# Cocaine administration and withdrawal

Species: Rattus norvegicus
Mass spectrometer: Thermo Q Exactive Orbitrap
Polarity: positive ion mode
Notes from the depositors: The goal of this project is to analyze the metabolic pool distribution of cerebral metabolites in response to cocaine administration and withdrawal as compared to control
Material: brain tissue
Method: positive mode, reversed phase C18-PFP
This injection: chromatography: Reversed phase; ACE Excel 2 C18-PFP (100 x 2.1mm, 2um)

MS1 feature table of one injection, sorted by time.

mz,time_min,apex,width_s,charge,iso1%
611.6,3.03,6.5e4,2,-,-
625.3,3.03,6.0e4,3,-,-
877.1,3.03,4.4e4,6,-,-
930.6,3.03,4.2e4,2,-,-
583.5,3.03,1.4e5,2,1,21
971.5,3.03,9.6e4,3,-,-
684.3,3.03,8.8e4,6,-,-
812.0,3.03,7.8e4,7,-,-
636.7,3.03,7.8e4,2,-,-
618.6,3.03,5.2e4,4,-,-
756.3,3.03,4.8e4,3,-,-
903.8,3.03,4.2e4,5,-,-
768.5,3.03,4.2e4,2,-,-
691.6,3.03,3.6e4,5,-,-
865.8,3.03,3.4e4,3,-,-
912.8,3.03,3.3e4,7,-,-
690.2,3.03,3.3e4,3,-,-
926.1,3.03,3.2e4,4,-,-
896.3,3.03,3.2e4,4,-,-
672.0,3.03,3.1e4,6,-,-
711.3,3.04,9.5e4,2,-,-
826.8,3.04,6.5e4,3,-,-
617.8,3.04,5.3e4,6,-,-
685.8,3.04,4.9e4,3,-,-
280.3,3.04,4.1e4,2,-,-
636.3,3.04,3.9e4,3,-,-
657.3,3.04,3.9e4,7,-,-
872.5,3.04,3.9e4,3,-,-
586.3,3.04,3.7e4,4,-,-
610.4,3.04,3.6e4,3,-,-
612.9,3.04,3.3e4,6,-,-
811.1,3.05,8.4e4,5,-,-
346.2,3.05,7.1e4,2,-,-
710.1,3.05,5.7e4,6,-,-
764.7,3.05,4.3e4,4,-,-
835.5,3.05,3.8e4,10,-,-
797.3,3.05,3.8e4,2,1,81
660.9,3.05,3.6e4,3,-,-
462.2,3.05,3.6e4,8,-,-
225.2,3.05,3.4e4,3,-,-
647.3,3.05,3.3e4,5,-,-
229.2,3.05,3.2e4,2,-,-
907.1,3.05,3.1e4,4,-,-
211.2,3.05,9.1e4,4,-,-
216.1,3.05,7.0e4,2,-,-
762.6,3.05,6.9e4,3,-,-
726.2,3.05,5.8e4,4,1,27
873.2,3.05,4.8e4,4,-,-
629.3,3.05,4.8e4,3,-,-
347.3,3.05,4.6e4,2,-,-
897.7,3.06,1.1e5,2,1,31
693.0,3.06,7.3e4,4,-,-
704.4,3.06,6.5e4,3,-,-
965.1,3.06,5.8e4,1,-,-
904.3,3.06,5.2e4,2,-,-
756.8,3.06,4.3e4,5,-,-
734.6,3.06,4.1e4,11,-,-
950.6,3.06,3.9e4,2,-,-
926.9,3.06,3.8e4,5,-,-
922.7,3.06,3.6e4,6,-,-
274.2,3.06,3.6e4,2,-,-
564.7,3.06,3.5e4,4,-,-
358.2,3.06,3.4e4,2,-,-
730.9,3.06,3.3e4,4,-,-
673.8,3.07,1.2e5,2,-,-
548.5,3.07,1.1e5,2,1,15
673.4,3.07,1.1e5,5,1,44
715.2,3.07,6.0e4,3,-,-
972.4,3.07,5.5e4,4,-,-
566.2,3.07,3.6e4,3,-,-
867.7,3.07,3.4e4,4,-,-
634.8,3.07,3.2e4,4,-,-
943.9,3.07,3.2e4,2,-,-
719.4,3.07,1.1e5,2,-,-
718.5,3.07,7.0e4,3,-,-
897.3,3.07,6.5e4,4,-,-
127.2,3.07,4.8e4,12,-,-
834.1,3.07,3.8e4,8,-,-
749.7,3.07,3.3e4,2,-,-
641.4,3.08,1.0e5,3,-,-
780.5,3.08,9.3e4,5,1,52
707.9,3.08,8.7e4,4,1,65
776.8,3.08,6.3e4,5,1,76
813.1,3.08,5.5e4,4,-,-
721.6,3.08,5.5e4,4,-,-
784.0,3.09,6.9e4,3,1,43
776.2,3.09,6.4e4,2,-,-
616.0,3.09,6.1e4,4,-,-
596.5,3.09,6.0e4,4,-,-
854.1,3.09,5.2e4,3,-,-
741.5,3.09,4.8e4,2,-,-
803.0,3.09,4.4e4,5,1,44
332.2,3.09,4.3e4,2,-,-
649.3,3.09,4.2e4,2,-,-
630.3,3.09,4.0e4,4,-,-
828.8,3.09,3.9e4,5,-,-
278.3,3.09,3.1e4,4,-,-
578.7,3.09,1.0e5,3,-,-
788.5,3.09,9.9e4,4,-,-
742.6,3.09,8.7e4,3,-,-
